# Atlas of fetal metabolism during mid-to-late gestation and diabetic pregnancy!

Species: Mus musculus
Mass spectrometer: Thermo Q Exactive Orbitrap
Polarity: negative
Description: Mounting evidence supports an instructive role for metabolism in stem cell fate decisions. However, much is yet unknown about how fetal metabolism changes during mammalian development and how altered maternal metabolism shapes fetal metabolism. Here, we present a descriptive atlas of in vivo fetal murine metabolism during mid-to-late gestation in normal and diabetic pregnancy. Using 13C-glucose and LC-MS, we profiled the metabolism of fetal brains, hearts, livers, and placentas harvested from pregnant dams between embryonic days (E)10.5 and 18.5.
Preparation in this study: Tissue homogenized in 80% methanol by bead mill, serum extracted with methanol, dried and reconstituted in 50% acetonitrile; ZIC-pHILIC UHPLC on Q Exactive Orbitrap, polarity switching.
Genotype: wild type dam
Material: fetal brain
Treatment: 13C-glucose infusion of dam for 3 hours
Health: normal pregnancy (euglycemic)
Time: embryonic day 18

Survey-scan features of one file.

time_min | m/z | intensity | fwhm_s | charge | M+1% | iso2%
4.73 | 130.0906 | 5.1e4 | 35 | - | - | -
4.73 | 157.0148 | 5.0e4 | 25 | - | - | -
4.73 | 130.0462 | 4.1e4 | 32 | - | - | -
4.73 | 447.2072 | 2.7e4 | 41 | - | - | -
4.73 | 130.1059 | 2.3e4 | 35 | - | - | -
4.73 | 310.1280 | 2.3e4 | 97 | - | - | -
4.73 | 166.0598 | 2.2e4 | 47 | - | - | -
4.73 | 215.1022 | 1.9e4 | 31 | - | - | -
4.73 | 139.0496 | 1.8e4 | 12 | - | - | -
4.73 | 128.0176 | 1.8e4 | 19 | - | - | -
4.73 | 184.8926 | 1.6e4 | 25 | - | - | -
4.73 | 128.0384 | 1.4e4 | 12 | - | - | -
4.73 | 246.1080 | 1.4e4 | 12 | - | - | -
4.73 | 297.2418 | 1.3e4 | 69 | - | - | -
4.78 | 253.0485 | 1.6e5 | 28 | - | - | -
4.78 | 342.1209 | 7.7e4 | 16 | - | - | -
4.78 | 392.1107 | 5.7e4 | 16 | - | - | -
4.78 | 127.0495 | 5.2e4 | 22 | - | - | -
4.78 | 182.8963 | 4.9e4 | 66 | - | - | -
4.78 | 390.1317 | 3.1e4 | 34 | - | - | -
4.78 | 148.0601 | 3.0e4 | 51 | - | - | -
4.78 | 147.9938 | 2.7e4 | 15 | - | - | -
4.78 | 234.0968 | 2.2e4 | 25 | - | - | -
4.78 | 233.0197 | 2.2e4 | 16 | - | - | -
4.78 | 394.1268 | 2.0e4 | 12 | - | - | -
4.78 | 165.9956 | 1.7e4 | 69 | - | - | -
4.78 | 128.0496 | 1.3e4 | 16 | - | - | -
4.78 | 236.1723 | 1.3e4 | 72 | - | - | -
4.83 | 126.0179 | 1.8e5 | 25 | - | - | -
4.83 | 188.0346 | 8.7e4 | 22 | - | - | -
4.83 | 198.0529 | 6.5e4 | 25 | - | - | -
4.83 | 390.1134 | 6.5e4 | 22 | - | - | -
4.83 | 322.0070 | 5.4e4 | 19 | - | - | -
4.83 | 244.0302 | 4.8e4 | 19 | - | - | -
4.83 | 319.0749 | 4.8e4 | 15 | - | - | -
4.83 | 100.0387 | 4.3e4 | 28 | - | - | -
4.83 | 148.0367 | 4.1e4 | 15 | - | - | -
4.83 | 148.0356 | 3.8e4 | 22 | - | - | -
4.83 | 148.0218 | 3.6e4 | 15 | - | - | -
4.83 | 232.0246 | 3.5e4 | 19 | - | - | -
4.83 | 388.1344 | 3.4e4 | 28 | - | - | -
4.83 | 184.0963 | 2.9e4 | 38 | - | - | -
4.83 | 231.0219 | 2.9e4 | 19 | - | - | -
4.83 | 296.0719 | 2.5e4 | 16 | - | - | -
4.83 | 158.0180 | 2.4e4 | 25 | - | - | -
4.83 | 265.1214 | 2.4e4 | 12 | - | - | -
4.83 | 184.9528 | 2.1e4 | 54 | - | - | -
4.83 | 201.1115 | 2.0e4 | 38 | - | - | -
4.83 | 325.1123 | 2.0e4 | 25 | - | - | -
4.83 | 82.0282 | 1.8e4 | 34 | - | - | -
4.83 | 185.0551 | 1.8e4 | 47 | - | - | -
4.83 | 153.0289 | 1.6e4 | 19 | - | - | -
4.83 | 127.0383 | 1.6e4 | 88 | - | - | -
4.83 | 269.2107 | 1.5e4 | 88 | - | - | -
4.88 | 74.0231 | 1.3e5 | 25 | - | - | -
4.88 | 210.0425 | 7.6e4 | 28 | - | - | -
4.88 | 104.0336 | 4.7e4 | 22 | - | - | -
4.88 | 148.0616 | 3.7e4 | 16 | - | - | -
4.88 | 337.0862 | 3.6e4 | 22 | - | - | -
4.88 | 283.1318 | 3.3e4 | 25 | - | - | -
4.88 | 168.0261 | 3.2e4 | 22 | - | - | -
4.88 | 139.0130 | 2.9e4 | 28 | - | - | -
4.88 | 322.0583 | 2.5e4 | 15 | - | - | -
4.88 | 359.1296 | 2.2e4 | 12 | - | - | -
4.88 | 184.9875 | 2.1e4 | 85 | - | - | -
4.88 | 134.0805 | 2.0e4 | 22 | - | - | -
4.88 | 317.0773 | 2.0e4 | 25 | - | - | -
4.88 | 219.0970 | 1.8e4 | 16 | - | - | -
4.88 | 84.0437 | 1.8e4 | 12 | - | - | -
4.88 | 143.0444 | 1.7e4 | 25 | - | - | -
4.88 | 289.0540 | 1.7e4 | 22 | - | - | -
4.93 | 192.0316 | 1.4e5 | 47 | - | - | -
4.93 | 182.9546 | 7.0e4 | 79 | - | - | -
4.93 | 146.0636 | 5.3e4 | 19 | - | - | -
4.93 | 320.0605 | 4.8e4 | 25 | - | - | -
4.93 | 406.1961 | 4.0e4 | 16 | - | - | -
4.93 | 293.0977 | 3.9e4 | 19 | - | - | -
4.93 | 357.1318 | 3.4e4 | 22 | - | - | -
4.93 | 145.9968 | 3.4e4 | 22 | - | - | -
4.93 | 182.0110 | 3.1e4 | 28 | - | - | -
4.93 | 384.1504 | 2.4e4 | 19 | - | - | -
4.93 | 147.0412 | 2.2e4 | 22 | - | - | -
4.93 | 266.0881 | 2.2e4 | 34 | - | - | -
4.93 | 478.1583 | 1.9e4 | 19 | - | - | -
4.93 | 287.1233 | 1.6e4 | 15 | - | - | -
4.93 | 184.9678 | 1.5e4 | 60 | - | - | -
4.93 | 276.9301 | 1.1e4 | 25 | - | - | -
4.93 | 268.0689 | 1.1e4 | 12 | - | - | -
4.99 | 203.0658 | 2.1e5 | 28 | 1 | 12 | 8
4.99 | 320.1597 | 1.8e5 | 19 | 1 | 16 | -
4.99 | 216.0974 | 4.3e4 | 28 | - | - | -
4.99 | 404.1654 | 4.1e4 | 37 | - | - | -
4.99 | 369.0588 | 3.5e4 | 16 | - | - | -
4.99 | 146.0909 | 3.0e4 | 19 | - | - | -
4.99 | 320.0091 | 2.7e4 | 19 | - | - | -
4.99 | 126.9032 | 2.7e4 | 19 | - | - | -
4.99 | 134.0264 | 2.6e4 | 19 | - | - | -
4.99 | 209.0223 | 2.5e4 | 22 | - | - | -
4.99 | 374.1136 | 2.0e4 | 12 | - | - | -
4.99 | 211.1072 | 1.9e4 | 47 | - | - | -
4.99 | 168.0396 | 1.9e4 | 25 | - | - | -
4.99 | 524.2483 | 1.9e4 | 12 | - | - | -
4.99 | 177.0389 | 1.5e4 | 34 | - | - | -
4.99 | 372.1157 | 1.5e4 | 12 | - | - | -
4.99 | 230.9846 | 1.2e4 | 28 | - | - | -
5.04 | 414.1682 | 2.0e5 | 22 | 1 | 19 | -
5.04 | 429.1518 | 6.9e4 | 19 | - | - | -
5.04 | 299.0062 | 5.5e4 | 19 | - | - | -
5.04 | 183.0297 | 3.8e4 | 47 | - | - | -
5.04 | 265.0556 | 3.5e4 | 25 | - | - | -
5.04 | 116.0488 | 3.4e4 | 22 | - | - | -
5.04 | 125.9892 | 3.3e4 | 19 | - | - | -
5.04 | 351.0618 | 3.3e4 | 12 | - | - | -
5.04 | 241.0369 | 3.2e4 | 22 | - | - | -
5.04 | 93.0160 | 3.1e4 | 306 | - | - | -
5.04 | 176.0005 | 2.8e4 | 22 | - | - | -
5.04 | 392.1246 | 2.5e4 | 34 | - | - | -
5.04 | 203.0899 | 2.4e4 | 16 | - | - | -
5.04 | 146.9716 | 2.4e4 | 25 | - | - | -
5.04 | 436.1500 | 2.3e4 | 25 | - | - | -
5.04 | 142.0645 | 2.2e4 | 19 | - | - | -
5.04 | 185.0201 | 2.2e4 | 16 | - | - | -
5.04 | 415.0738 | 2.0e4 | 12 | - | - | -
5.04 | 174.0151 | 1.7e4 | 16 | - | - | -
5.04 | 206.0758 | 1.5e4 | 16 | - | - | -
5.04 | 122.0230 | 1.4e4 | 85 | - | - | -
5.04 | 95.0234 | 1.3e4 | 22 | - | - | -
5.09 | 155.0444 | 2.1e5 | 22 | - | - | -
5.09 | 225.0538 | 8.0e4 | 44 | - | - | -
5.09 | 122.9740 | 7.9e4 | 78 | - | - | -
5.09 | 336.0769 | 6.5e4 | 22 | - | - | -
5.09 | 230.1019 | 5.5e4 | 25 | - | - | -
5.09 | 180.0319 | 4.7e4 | 22 | - | - | -
5.09 | 315.0372 | 4.5e4 | 16 | - | - | -
5.09 | 298.9547 | 3.5e4 | 19 | - | - | -
5.09 | 124.9945 | 3.4e4 | 16 | - | - | -
5.09 | 467.1159 | 3.3e4 | 16 | - | - | -
5.09 | 407.1702 | 3.3e4 | 16 | - | - | -
5.09 | 124.9847 | 2.8e4 | 19 | - | - | -
5.09 | 367.1159 | 2.2e4 | 44 | - | - | -
5.09 | 124.9932 | 2.0e4 | 16 | - | - | -
5.09 | 124.9524 | 1.8e4 | 16 | - | - | -
5.09 | 141.0651 | 1.7e4 | 16 | - | - | -
5.14 | 137.0338 | 1.9e5 | 25 | - | - | -
5.14 | 389.0832 | 1.5e5 | 16 | - | - | -
5.14 | 172.9562 | 9.7e4 | 75 | - | - | -
5.14 | 425.1074 | 8.3e4 | 25 | 1 | 19 | -
5.14 | 154.0491 | 5.6e4 | 31 | - | - | -
5.14 | 338.0713 | 4.9e4 | 19 | - | - | -
5.14 | 350.1074 | 3.6e4 | 22 | - | - | -
5.14 | 403.1096 | 3.5e4 | 19 | - | - | -
5.14 | 346.0891 | 3.4e4 | 16 | - | - | -
5.14 | 337.0782 | 3.3e4 | 16 | - | - | -
5.14 | 204.0783 | 2.7e4 | 22 | - | - | -
5.14 | 264.0864 | 2.4e4 | 25 | - | - | -
5.14 | 203.0474 | 2.4e4 | 19 | - | - | -
5.14 | 94.9911 | 1.9e4 | 19 | - | - | -
5.14 | 169.0853 | 1.7e4 | 75 | - | - | -
5.14 | 243.1448 | 1.6e4 | 19 | - | - | -
5.14 | 346.0794 | 1.6e4 | 19 | - | - | -
5.14 | 166.0208 | 1.4e4 | 57 | - | - | -
5.19 | 315.0011 | 1.2e5 | 25 | - | - | -
5.19 | 373.0008 | 9.5e4 | 25 | - | - | -
5.19 | 303.0098 | 7.2e4 | 28 | - | - | -
5.19 | 325.0341 | 6.8e4 | 19 | - | - | -
5.19 | 259.1285 | 5.4e4 | 41 | - | - | -
5.19 | 347.0160 | 5.1e4 | 22 | - | - | -
5.19 | 80.9727 | 4.2e4 | 28 | - | - | -
5.19 | 373.0521 | 4.2e4 | 35 | - | - | -
5.19 | 380.9867 | 2.5e4 | 28 | - | - | -
5.19 | 224.0814 | 2.3e4 | 272 | - | - | -
5.19 | 636.1932 | 2.1e4 | 16 | - | - | -
5.19 | 457.1539 | 2.0e4 | 22 | - | - | -
5.19 | 447.0889 | 1.6e4 | 22 | - | - | -
5.25 | 421.0624 | 1.5e5 | 22 | 1 | 9 | -
5.25 | 317.0164 | 1.2e5 | 22 | - | - | -
5.25 | 199.0264 | 9.9e4 | 25 | - | - | -
5.25 | 199.0664 | 7.5e4 | 31 | - | - | -
5.25 | 121.0489 | 6.2e4 | 28 | - | - | -
5.25 | 199.0073 | 5.5e4 | 28 | - | - | -
5.25 | 225.0324 | 4.4e4 | 28 | - | - | -
5.25 | 381.0653 | 4.4e4 | 22 | - | - | -
5.25 | 198.9616 | 4.3e4 | 22 | - | - | -
5.25 | 199.0236 | 3.8e4 | 25 | - | - | -
5.25 | 420.1256 | 3.7e4 | 35 | - | - | -
5.25 | 422.1413 | 3.6e4 | 22 | - | - | -
5.25 | 411.0286 | 2.9e4 | 28 | - | - | -
5.25 | 379.0134 | 2.8e4 | 66 | - | - | -
5.25 | 293.1129 | 2.8e4 | 28 | - | - | -
5.25 | 302.0133 | 2.2e4 | 22 | - | - | -
5.25 | 199.0203 | 2.1e4 | 22 | - | - | -
5.25 | 78.9570 | 2.0e4 | 19 | - | - | -
5.25 | 233.0400 | 1.7e4 | 22 | - | - | -
5.30 | 359.0730 | 6.1e4 | 22 | - | - | -
5.30 | 199.0438 | 5.5e4 | 34 | - | - | -
5.30 | 157.0237 | 4.0e4 | 25 | - | - | -
5.30 | 265.0082 | 3.8e4 | 31 | - | - | -
5.30 | 191.0865 | 3.7e4 | 12 | - | - | -
5.30 | 199.0483 | 3.1e4 | 28 | - | - | -
5.30 | 261.0106 | 3.1e4 | 28 | - | - | -
5.30 | 281.0505 | 2.9e4 | 16 | - | - | -
5.30 | 610.1669 | 2.5e4 | 19 | - | - | -
5.30 | 621.1064 | 2.5e4 | 13 | - | - | -
5.30 | 199.0512 | 2.4e4 | 19 | - | - | -
5.30 | 632.1483 | 2.2e4 | 19 | - | - | -
5.30 | 443.0441 | 2.2e4 | 16 | - | - | -
5.30 | 236.9919 | 1.9e4 | 22 | - | - | -
5.30 | 158.0270 | 1.7e4 | 16 | - | - | -
5.30 | 621.2095 | 1.4e4 | 22 | - | - | -
5.30 | 96.9831 | 1.3e4 | 16 | - | - | -
5.30 | 74.9921 | 1.3e4 | 47 | - | - | -
5.30 | 183.1010 | 1.3e4 | 38 | - | - | -
5.35 | 191.0090 | 1.1e5 | 41 | - | - | -
5.35 | 391.0306 | 8.3e4 | 19 | - | - | -
5.35 | 190.9885 | 7.2e4 | 28 | - | - | -
5.35 | 390.0780 | 6.1e4 | 38 | - | - | -
5.35 | 402.1052 | 6.0e4 | 35 | - | - | -
5.35 | 413.0443 | 5.3e4 | 19 | - | - | -
5.35 | 191.0252 | 4.6e4 | 63 | - | - | -
5.35 | 191.0531 | 4.2e4 | 12 | - | - | -
5.35 | 191.0296 | 3.9e4 | 47 | - | - | -
5.35 | 129.0370 | 3.9e4 | 25 | - | - | -
5.35 | 158.0203 | 3.6e4 | 28 | - | - | -
5.35 | 414.1230 | 3.2e4 | 22 | - | - | -
5.35 | 399.0490 | 2.9e4 | 12 | - | - | -
5.35 | 217.0142 | 2.7e4 | 38 | - | - | -
5.35 | 199.0742 | 2.7e4 | 16 | - | - | -
5.35 | 190.9984 | 2.5e4 | 32 | - | - | -
5.35 | 199.0548 | 2.5e4 | 25 | - | - | -
5.35 | 363.1042 | 2.3e4 | 16 | - | - | -
5.35 | 382.0325 | 2.1e4 | 57 | - | - | -
5.35 | 94.9910 | 1.7e4 | 16 | - | - | -
5.35 | 112.9975 | 1.6e4 | 95 | - | - | -
5.40 | 159.0280 | 2.0e5 | 28 | - | - | -
5.40 | 363.0723 | 4.2e4 | 22 | - | - | -
5.40 | 388.0791 | 3.7e4 | 28 | - | - | -
5.40 | 351.0553 | 3.1e4 | 22 | - | - | -
5.40 | 171.0395 | 2.6e4 | 78 | - | - | -
5.40 | 405.0263 | 2.6e4 | 19 | - | - | -
5.40 | 166.0596 | 2.0e4 | 22 | - | - | -
5.40 | 373.9690 | 1.9e4 | 22 | - | - | -
5.40 | 364.9828 | 1.8e4 | 50 | - | - | -
5.40 | 261.1481 | 1.5e4 | 78 | - | - | -
5.40 | 109.0390 | 1.4e4 | 28 | - | - | -
5.40 | 228.2035 | 1.4e4 | 63 | - | - | -
5.45 | 173.0550 | 1.9e5 | 28 | 1 | 10 | 10
5.45 | 171.0645 | 1.6e5 | 35 | - | - | -
5.45 | 191.0108 | 9.2e4 | 38 | - | - | -
5.45 | 213.0000 | 6.0e4 | 38 | - | - | -
5.45 | 190.9911 | 5.7e4 | 25 | - | - | -
5.45 | 191.0367 | 5.1e4 | 47 | - | - | -
5.45 | 190.9472 | 4.7e4 | 28 | - | - | -
5.45 | 191.0064 | 4.1e4 | 35 | - | - | -
5.45 | 279.0971 | 3.0e4 | 35 | - | - | -
5.45 | 261.0046 | 2.6e4 | 41 | - | - | -
5.45 | 305.0796 | 2.3e4 | 25 | - | - | -
5.45 | 453.1636 | 1.7e4 | 19 | - | - | -
5.45 | 129.0091 | 1.5e4 | 16 | - | - | -
5.51 | 443.1048 | 1.9e5 | 22 | 1 | 18 | -
5.51 | 146.0804 | 1.4e5 | 32 | - | - | -
5.51 | 222.0966 | 1.0e5 | 38 | - | - | -
5.51 | 191.0474 | 9.4e4 | 41 | - | - | -
5.51 | 191.0890 | 7.1e4 | 28 | - | - | -
5.51 | 343.0512 | 6.4e4 | 25 | - | - | -
5.51 | 351.0690 | 5.8e4 | 19 | - | - | -
5.51 | 129.0337 | 5.6e4 | 44 | - | - | -
5.51 | 129.0125 | 4.4e4 | 35 | - | - | -
5.51 | 190.9815 | 4.1e4 | 28 | - | - | -
5.51 | 129.0565 | 4.1e4 | 22 | - | - | -
5.51 | 190.9850 | 3.6e4 | 28 | - | - | -
5.51 | 433.1914 | 3.4e4 | 32 | - | - | -
5.51 | 129.0025 | 3.2e4 | 28 | - | - | -
5.51 | 264.0588 | 3.1e4 | 28 | - | - | -
5.51 | 239.5651 | 2.5e4 | 16 | - | - | -
5.51 | 191.0029 | 2.5e4 | 26 | - | - | -
5.51 | 81.0441 | 2.2e4 | 22 | - | - | -
5.51 | 185.0419 | 2.2e4 | 47 | - | - | -
5.51 | 110.0342 | 2.1e4 | 25 | - | - | -
5.51 | 174.9760 | 1.9e4 | 13 | - | - | -
5.51 | 275.0008 | 1.8e4 | 25 | - | - | -
5.51 | 295.9936 | 1.7e4 | 63 | - | - | -
5.51 | 236.0584 | 1.7e4 | 25 | - | - | -
5.51 | 517.1407 | 1.7e4 | 16 | - | - | -
5.51 | 156.9414 | 1.2e4 | 22 | - | - | -
5.51 | 296.9884 | 1.2e4 | 25 | - | - | -
5.56 | 435.0867 | 1.7e5 | 28 | 1 | 18 | -
5.56 | 376.1162 | 8.1e4 | 28 | - | - | -
5.56 | 250.0706 | 5.2e4 | 25 | - | - | -
5.56 | 187.0957 | 4.4e4 | 35 | - | - | -
5.56 | 175.0709 | 4.1e4 | 59 | - | - | -
5.56 | 158.0442 | 2.8e4 | 26 | - | - | -
5.56 | 345.0206 | 2.3e4 | 22 | - | - | -
5.56 | 397.0632 | 2.0e4 | 19 | - | - | -
5.56 | 432.1043 | 1.8e4 | 22 | - | - | -
5.56 | 392.1654 | 1.7e4 | 25 | - | - | -
5.56 | 141.0903 | 1.5e4 | 75 | - | - | -
5.56 | 152.0214 | 1.4e4 | 13 | - | - | -
5.56 | 243.0479 | 1.4e4 | 13 | - | - | -
5.56 | 223.0266 | 1.2e4 | 22 | - | - | -
5.61 | 265.0428 | 7.9e4 | 28 | - | - | -
5.61 | 148.0611 | 7.0e4 | 22 | - | - | -
5.61 | 171.0759 | 4.7e4 | 50 | - | - | -
5.61 | 454.1475 | 4.6e4 | 25 | - | - | -
5.61 | 412.1073 | 4.0e4 | 50 | - | - | -
5.61 | 116.0743 | 3.3e4 | 19 | - | - | -
5.61 | 487.1287 | 3.0e4 | 22 | - | - | -
5.61 | 433.1202 | 3.0e4 | 28 | - | - | -
5.61 | 280.1035 | 2.2e4 | 22 | - | - | -
5.61 | 395.0935 | 2.1e4 | 16 | - | - | -
5.61 | 339.0790 | 1.7e4 | 16 | - | - | -
5.61 | 140.9763 | 1.6e4 | 25 | - | - | -
5.61 | 338.1074 | 1.4e4 | 13 | - | - | -
5.61 | 364.0819 | 1.3e4 | 13 | - | - | -
5.61 | 94.9910 | 1.3e4 | 13 | - | - | -
5.67 | 425.1027 | 7.3e4 | 28 | 1 | 20 | -
5.67 | 327.0428 | 2.9e4 | 19 | - | - | -
5.67 | 116.0559 | 2.5e4 | 22 | - | - | -
5.67 | 116.0734 | 2.2e4 | 22 | - | - | -
5.67 | 455.0946 | 2.1e4 | 22 | - | - | -
5.67 | 308.0974 | 2.1e4 | 32 | - | - | -
5.67 | 384.0950 | 1.9e4 | 31 | - | - | -
5.67 | 142.9964 | 1.9e4 | 13 | - | - | -
5.67 | 188.9378 | 1.9e4 | 22 | - | - | -
5.67 | 215.0457 | 1.9e4 | 28 | - | - | -
5.67 | 305.0352 | 1.9e4 | 16 | - | - | -
5.67 | 166.0450 | 1.8e4 | 22 | - | - | -
5.67 | 166.9557 | 1.8e4 | 35 | - | - | -
5.67 | 480.1373 | 1.7e4 | 26 | - | - | -
5.67 | 336.1185 | 1.5e4 | 16 | - | - | -
5.67 | 152.9788 | 1.5e4 | 25 | - | - | -
5.72 | 233.0763 | 1.8e5 | 28 | 1 | 10 | -
5.72 | 784.1458 | 9.2e4 | 25 | 1 | 36 | -
5.72 | 143.0444 | 7.9e4 | 28 | - | - | -
5.72 | 302.1341 | 5.1e4 | 25 | - | - | -
5.72 | 391.5691 | 4.0e4 | 25 | - | - | -
5.72 | 417.0767 | 3.3e4 | 25 | - | - | -
5.72 | 108.0276 | 2.5e4 | 19 | - | - | -
5.72 | 192.0863 | 2.1e4 | 19 | - | - | -
5.72 | 182.9452 | 2.1e4 | 47 | - | - | -
5.72 | 166.0600 | 1.9e4 | 53 | - | - | -
5.72 | 355.0959 | 1.8e4 | 16 | - | - | -
5.72 | 246.1081 | 1.8e4 | 19 | - | - | -
5.72 | 244.0579 | 1.8e4 | 19 | - | - | -
5.72 | 421.1658 | 1.2e4 | 16 | - | - | -
5.77 | 165.0750 | 1.9e5 | 25 | - | - | -
5.77 | 105.0176 | 1.4e5 | 22 | - | - | -
5.77 | 182.8986 | 3.7e4 | 22 | - | - | -
5.77 | 190.9500 | 3.1e4 | 22 | - | - | -
5.77 | 194.9895 | 2.2e4 | 22 | - | - | -
5.77 | 128.9789 | 1.7e4 | 22 | - | - | -
5.83 | 183.0278 | 5.9e4 | 34 | - | - | -
5.83 | 347.0237 | 4.7e4 | 47 | - | - | -
5.83 | 371.0810 | 4.5e4 | 25 | - | - | -
5.83 | 400.0893 | 4.0e4 | 50 | - | - | -
5.83 | 296.0720 | 3.8e4 | 22 | - | - | -
5.83 | 341.0705 | 3.4e4 | 25 | - | - | -
5.83 | 433.0712 | 3.1e4 | 25 | - | - | -
5.83 | 129.0229 | 3.0e4 | 50 | - | - | -
5.83 | 253.0298 | 3.0e4 | 38 | - | - | -
5.83 | 360.1031 | 2.7e4 | 19 | - | - | -
5.83 | 446.1156 | 2.1e4 | 12 | - | - | -
5.83 | 306.0562 | 1.9e4 | 22 | - | - | -
5.88 | 88.0387 | 1.6e5 | 25 | - | - | -
5.88 | 365.0340 | 1.2e5 | 69 | 1 | 14 | -
5.88 | 182.9950 | 1.0e5 | 28 | - | - | -
5.88 | 236.0034 | 8.5e4 | 41 | - | - | -
5.88 | 194.9041 | 7.0e4 | 25 | - | - | -
5.88 | 114.0865 | 5.6e4 | 22 | - | - | -
5.88 | 305.0611 | 4.9e4 | 19 | - | - | -
5.88 | 177.0389 | 4.5e4 | 29 | - | - | -
5.88 | 143.9138 | 4.4e4 | 41 | - | - | -
5.88 | 145.0600 | 3.9e4 | 22 | - | - | -
5.88 | 218.0291 | 3.9e4 | 35 | - | - | -
5.88 | 361.1235 | 3.8e4 | 41 | - | - | -
5.88 | 205.0810 | 3.6e4 | 25 | - | - | -
5.88 | 140.9845 | 3.6e4 | 85 | - | - | -
5.88 | 138.0211 | 3.4e4 | 19 | - | - | -
5.88 | 423.0873 | 3.1e4 | 19 | - | - | -
5.88 | 342.1319 | 2.2e4 | 19 | - | - | -
5.88 | 127.9972 | 2.2e4 | 19 | - | - | -
5.88 | 320.0603 | 2.0e4 | 25 | - | - | -
5.88 | 226.0109 | 1.8e4 | 22 | - | - | -
5.88 | 302.0531 | 1.7e4 | 12 | - | - | -
5.88 | 179.0333 | 1.6e4 | 12 | - | - | -
5.88 | 157.0600 | 1.5e4 | 119 | - | - | -
5.93 | 131.0444 | 1.9e5 | 19 | - | - | -
5.93 | 381.0290 | 1.6e5 | 60 | - | - | -
5.93 | 372.9686 | 1.3e5 | 25 | - | - | -
5.93 | 187.1070 | 1.2e5 | 22 | - | - | -
5.93 | 293.9956 | 9.7e4 | 53 | - | - | -
5.93 | 254.0324 | 9.3e4 | 25 | 1 | 23 | -
5.93 | 212.0216 | 7.8e4 | 19 | - | - | -
5.93 | 242.0395 | 7.6e4 | 28 | - | - | -
5.93 | 413.1341 | 7.4e4 | 25 | - | - | -
5.93 | 222.0424 | 7.4e4 | 25 | - | - | -
5.93 | 429.1488 | 6.3e4 | 41 | - | - | -
5.93 | 218.0207 | 4.8e4 | 28 | - | - | -
5.93 | 114.0674 | 4.7e4 | 28 | - | - | -
5.93 | 414.1496 | 4.4e4 | 16 | - | - | -
5.93 | 240.0531 | 3.5e4 | 25 | - | - | -
